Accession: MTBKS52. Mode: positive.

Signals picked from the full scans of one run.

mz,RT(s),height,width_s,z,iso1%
526.529,946,3.7e1,7,-,-
600.537,946,2.5e1,5,-,-
575.528,946,2.4e1,6,-,-
140.961,946,2.2e1,3,-,-
584.594,946,2.0e1,5,-,-
675.661,946,1.5e1,5,-,-
165.991,947,2.8e1,5,-,-
113.963,947,2.7e1,3,-,-
715.196,947,1.6e1,5,-,-
716.693,947,1.5e1,5,-,-
568.573,947,4.7e1,3,-,-
523.502,947,2.6e1,8,-,-
284.911,947,2.3e1,6,-,-
509.481,947,1.9e1,5,-,-
443.324,947,1.7e1,4,-,-
112.084,947,1.5e1,7,-,-
575.401,947,1.1e1,4,-,-
149.019,947,9.1e0,6,-,-
632.613,948,4.4e1,3,-,-
534.499,948,4.1e1,12,-,-
658.633,948,2.8e1,5,-,-
609.615,948,2.0e1,6,-,-
616.568,948,4.3e1,14,-,-
510.491,948,3.7e1,8,-,-
102.128,948,1.3e1,3,-,-
674.659,949,3.0e1,4,-,-
672.628,949,2.7e1,5,-,-
635.634,949,2.2e1,3,-,-
598.621,949,2.0e1,6,-,-
341.270,949,1.6e1,9,-,-
657.592,949,1.4e1,11,-,-
559.502,949,1.2e1,3,-,-
468.381,949,9.1e0,6,-,-
650.654,949,4.2e1,7,-,-
652.667,949,2.5e1,5,-,-
533.484,949,2.2e1,6,-,-
676.670,950,2.7e1,4,-,-
398.216,950,2.7e1,3,-,-
241.878,950,2.1e1,2,-,-
494.461,950,2.1e1,4,-,-
561.525,950,2.0e1,5,-,-
700.649,950,1.8e1,6,-,-
407.332,950,3.4e1,9,-,-
551.525,950,2.9e1,6,-,-
591.570,950,2.5e1,6,-,-
927.234,950,2.1e1,5,-,-
500.521,950,1.8e1,6,-,-
103.952,950,1.7e1,4,-,-
468.465,950,1.2e1,4,-,-
519.456,950,1.0e1,4,-,-
476.412,950,8.1e0,4,-,-
624.636,951,4.2e1,4,-,-
644.598,951,3.5e1,5,-,-
393.215,951,3.4e1,3,-,-
603.559,951,2.0e1,7,-,-
115.967,951,1.9e1,4,-,-
502.437,951,1.0e1,4,-,-
636.631,951,4.3e1,14,-,-
339.340,951,3.6e1,15,-,-
551.534,951,3.1e1,7,-,-
670.605,951,2.1e1,4,-,-
532.470,951,2.0e1,4,-,-
708.471,951,1.2e1,5,-,-
643.617,951,1.2e1,4,-,-
508.477,952,3.7e1,7,-,-
610.624,952,3.6e1,4,-,-
339.347,952,2.7e1,4,-,-
532.480,952,2.6e1,14,-,-
661.645,952,2.2e1,9,-,-
632.602,952,3.8e1,5,-,-
602.561,952,3.6e1,8,-,-
523.494,952,2.0e1,5,-,-
610.611,953,4.8e1,6,-,-
520.489,953,2.6e1,5,-,-
577.540,953,2.4e1,5,-,-
651.660,953,2.2e1,4,-,-
495.456,953,1.1e1,7,-,-
630.591,953,3.9e1,7,-,-
549.512,953,3.1e1,8,-,-
607.593,953,3.1e1,8,-,-
560.523,953,2.9e1,6,-,-
674.647,953,2.8e1,7,-,-
100.014,953,2.7e1,6,-,-
546.495,953,2.4e1,5,-,-
575.550,953,1.5e1,3,-,-
662.640,954,3.5e1,6,-,-
676.661,954,3.1e1,5,-,-
569.580,954,2.8e1,5,-,-
553.544,954,2.7e1,6,-,-
690.683,954,2.2e1,13,-,-
241.891,954,1.7e1,6,-,-
171.148,954,9.1e0,4,-,-
140.995,954,4.9e1,8,-,-
688.668,954,2.2e1,10,-,-
570.586,954,2.0e1,3,-,-
115.962,954,1.4e1,6,-,-
650.639,955,3.7e1,4,-,-
638.639,955,3.5e1,12,-,-
496.487,955,2.7e1,3,-,-
628.561,955,2.7e1,3,-,-
605.583,955,2.3e1,8,-,-
101.506,955,2.1e1,6,-,-
623.621,955,2.0e1,4,-,-
466.420,955,1.3e1,7,-,-
114.019,955,1.2e1,4,-,-
366.320,955,1.0e1,4,-,-
574.532,955,4.1e1,6,-,-
512.514,955,3.2e1,9,-,-
511.503,955,2.2e1,8,-,-
544.492,955,1.6e1,5,-,-
602.573,956,2.7e1,5,-,-
112.089,956,2.0e1,6,-,-
666.687,956,2.0e1,6,-,-
544.475,956,1.4e1,12,-,-
422.384,956,9.8e0,5,-,-
611.624,956,2.7e1,4,-,-
313.243,956,2.6e1,4,-,-
115.969,956,1.7e1,3,-,-
619.600,957,2.3e1,6,-,-
751.525,957,1.8e1,5,-,-
601.532,957,1.7e1,3,-,-
407.324,957,2.3e1,4,-,-
113.969,957,2.1e1,5,-,-
533.477,957,1.9e1,4,-,-
548.521,958,3.6e1,4,-,-
638.666,958,3.4e1,4,-,-
593.579,958,3.4e1,7,-,-
537.509,958,1.9e1,4,-,-
610.623,958,4.1e1,8,-,-
650.653,958,3.9e1,5,-,-
588.542,958,3.9e1,12,-,-
662.657,958,3.9e1,12,1,55
652.659,958,3.5e1,7,-,-
525.514,958,2.2e1,7,-,-
647.633,958,2.0e1,9,-,-
570.472,958,1.9e1,4,-,-
684.637,958,1.9e1,5,-,-
500.518,958,1.5e1,3,-,-
648.639,959,4.8e1,10,-,-
582.593,959,4.1e1,8,-,-
664.670,959,3.3e1,14,-,-
584.617,959,2.1e1,5,-,-
692.687,959,1.9e1,4,-,-
453.775,959,1.8e1,7,-,-
597.618,959,1.6e1,5,-,-
630.582,959,3.9e1,7,-,-
600.540,959,3.1e1,4,-,-
518.443,959,2.4e1,3,-,-
539.531,959,2.3e1,5,-,-
656.624,959,1.5e1,3,-,-
301.150,959,1.0e1,6,-,-
498.362,959,9.1e0,5,-,-
616.575,960,4.3e1,11,-,-
510.492,960,3.3e1,7,-,-
473.336,960,1.8e1,4,-,-
102.093,960,1.3e1,5,-,-
158.963,960,1.2e1,8,-,-
718.706,960,1.1e1,4,-,-
540.541,960,4.6e1,4,-,-
526.524,960,4.0e1,5,-,-
648.626,960,3.4e1,3,1,66
583.593,960,2.4e1,9,-,-
223.992,961,3.6e1,11,-,-
115.967,961,1.7e1,4,-,-
453.786,961,1.5e1,6,-,-
503.392,961,1.3e1,5,-,-
243.892,961,3.7e1,5,-,-
140.997,961,3.7e1,5,-,-
609.603,961,2.8e1,4,-,-
611.623,961,2.5e1,5,-,-
481.314,961,1.4e1,5,-,-
101.506,961,1.4e1,9,-,-
635.620,962,2.9e1,4,-,-
508.478,962,2.6e1,8,-,-
103.958,962,2.4e1,15,-,-
678.685,962,2.3e1,7,-,-
102.131,962,1.6e1,4,-,-
452.392,962,1.1e1,5,-,-
624.634,962,4.1e1,5,-,-
182.192,962,3.6e1,20,-,-
534.502,962,3.2e1,9,-,-
658.619,962,2.9e1,8,-,-
628.573,962,2.3e1,3,-,-
573.494,962,2.0e1,4,-,-
665.663,962,1.8e1,4,-,-
514.531,962,1.6e1,6,-,-
673.642,962,1.4e1,4,-,-
650.660,963,3.6e1,5,-,-
599.407,963,3.6e1,5,-,-
588.547,963,3.3e1,4,-,-
715.182,963,2.2e1,8,-,-
654.605,963,2.2e1,4,-,-
542.555,963,1.9e1,7,-,-
383.276,963,1.8e1,5,-,-
660.633,964,3.9e1,6,-,-
603.558,964,2.2e1,5,-,-
665.681,964,1.8e1,5,-,-
504.437,964,1.5e1,4,-,-
524.517,964,4.7e1,17,-,-
644.604,964,3.6e1,11,-,-
